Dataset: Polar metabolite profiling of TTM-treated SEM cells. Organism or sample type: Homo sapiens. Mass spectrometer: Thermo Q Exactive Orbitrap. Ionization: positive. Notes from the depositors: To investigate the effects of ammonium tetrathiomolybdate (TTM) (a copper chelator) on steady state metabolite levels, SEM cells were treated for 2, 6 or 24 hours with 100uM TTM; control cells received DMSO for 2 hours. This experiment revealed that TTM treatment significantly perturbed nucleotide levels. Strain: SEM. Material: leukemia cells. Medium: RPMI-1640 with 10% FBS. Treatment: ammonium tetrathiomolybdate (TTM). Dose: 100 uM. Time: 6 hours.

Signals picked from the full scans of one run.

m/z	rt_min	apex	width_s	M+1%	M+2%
95.061	3.38	5.3e6	11	7	-
114.068	3.38	1.3e6	14	-	-
880.877	3.38	1.1e6	16	43	21
127.087	3.42	1.1e7	14	-	-
466.909	3.42	7.2e6	23	17	-
873.924	3.42	3.9e6	21	42	35
257.114	3.42	1.4e6	25	-	-
212.056	3.42	1.4e6	28	-	-
217.071	3.42	1.2e6	45	-	-
113.067	3.42	1.2e6	14	-	-
879.882	3.42	1.1e6	17	-	-
450.934	3.44	1.8e7	18	17	13
228.087	3.44	1.5e6	44	12	-
99.056	3.52	9.7e6	14	6	-
445.947	3.52	1.1e6	38	-	-
168.066	3.53	2.3e6	28	9	-
81.045	3.53	1.6e6	16	-	-
445.954	3.53	1.1e6	26	-	-
171.077	3.55	2.9e7	14	8	1
448.978	3.55	3.1e6	37	-	-
162.077	3.55	2.2e6	15	7	-
445.979	3.61	1.6e8	37	16	12
335.107	3.61	1.0e6	41	24	-
127.087	3.63	4.0e6	8	-	-
410.942	3.63	2.5e6	36	19	-
153.066	3.63	2.0e6	57	-	-
79.021	3.75	3.0e6	48	-	-
257.077	3.75	1.5e6	47	-	-
213.088	3.80	1.1e6	39	-	-
157.098	3.86	6.5e6	18	8	-
156.066	3.86	4.7e6	34	7	-
138.055	3.86	3.5e6	14	7	-
99.056	3.92	1.9e6	21	-	-
174.077	3.96	4.6e6	18	8	-
215.103	3.98	8.7e6	26	10	-
491.985	4.01	1.3e6	118	-	-
143.082	4.03	1.8e8	16	7	-
107.061	4.03	2.1e6	15	7	-
144.079	4.03	1.5e6	16	6	-
125.071	4.05	1.1e7	15	7	-
143.077	4.07	1.1e6	17	-	-
287.124	4.09	1.8e6	32	14	-
218.139	4.09	1.6e6	18	12	-
251.103	4.11	1.8e6	26	15	-
186.077	4.22	8.6e6	18	10	-
173.093	4.22	4.3e6	17	8	-
124.087	4.24	3.7e6	5	-	-
117.085	4.24	2.9e6	16	5	-
114.067	4.24	2.6e6	15	5	-
122.097	4.24	1.6e6	60	-	-
129.066	4.30	1.2e7	16	6	-
111.056	4.30	3.2e6	17	7	-
125.071	4.36	4.2e6	5	-	-
162.077	4.38	2.2e6	18	7	-
120.081	4.38	1.9e6	5	-	-
157.061	4.38	1.0e6	22	7	-
220.118	4.40	5.8e6	51	-	-
129.105	4.42	2.8e6	6	-	-
201.088	4.49	2.6e7	47	9	1
415.010	4.51	2.3e7	62	-	-
809.980	4.51	2.3e7	61	34	22
269.114	4.51	2.1e6	49	-	-
165.066	4.51	1.5e6	20	-	-
413.978	4.51	1.1e6	62	-	-
187.108	4.51	1.1e6	63	-	-
416.002	4.53	1.1e7	64	-	-
378.970	4.53	1.9e6	56	-	-
166.087	4.59	9.9e6	37	9	-
129.105	4.59	8.5e6	20	-	-
120.081	4.59	6.6e6	14	9	-
83.061	4.59	1.5e6	5	-	-
175.111	4.59	1.3e6	32	-	-
176.114	4.63	1.5e7	37	-	-
417.005	4.65	1.8e6	62	-	-
83.061	4.65	1.2e6	5	-	-
414.007	4.72	1.4e8	64	-	-
149.071	4.74	1.0e6	55	-	-
256.093	4.82	2.2e6	60	-	-
183.077	4.86	4.2e6	26	10	-
245.114	4.86	1.4e6	92	-	-
353.117	4.86	1.2e6	10	25	-
129.105	4.88	6.3e6	18	-	-
197.093	4.88	4.3e6	12	10	-
227.103	4.88	2.4e6	10	10	-
398.978	4.88	1.5e6	13	16	15
124.087	4.88	1.4e6	5	-	-
275.077	4.88	1.2e6	15	18	-
241.082	4.88	1.2e6	13	-	-
243.098	4.88	1.1e6	23	-	-
184.061	4.88	1.1e6	20	9	-
113.071	4.90	1.4e7	32	6	-
120.081	4.90	4.7e6	20	-	-
294.155	4.90	3.0e6	14	13	-
144.983	4.90	1.7e6	32	-	-
258.098	4.90	1.7e6	10	14	-
274.093	4.91	1.1e6	20	18	-
276.145	4.95	1.2e6	15	12	-
99.056	4.95	9.8e5	30	-	-
155.082	4.97	9.4e6	36	-	-
137.071	4.97	2.6e6	26	9	-
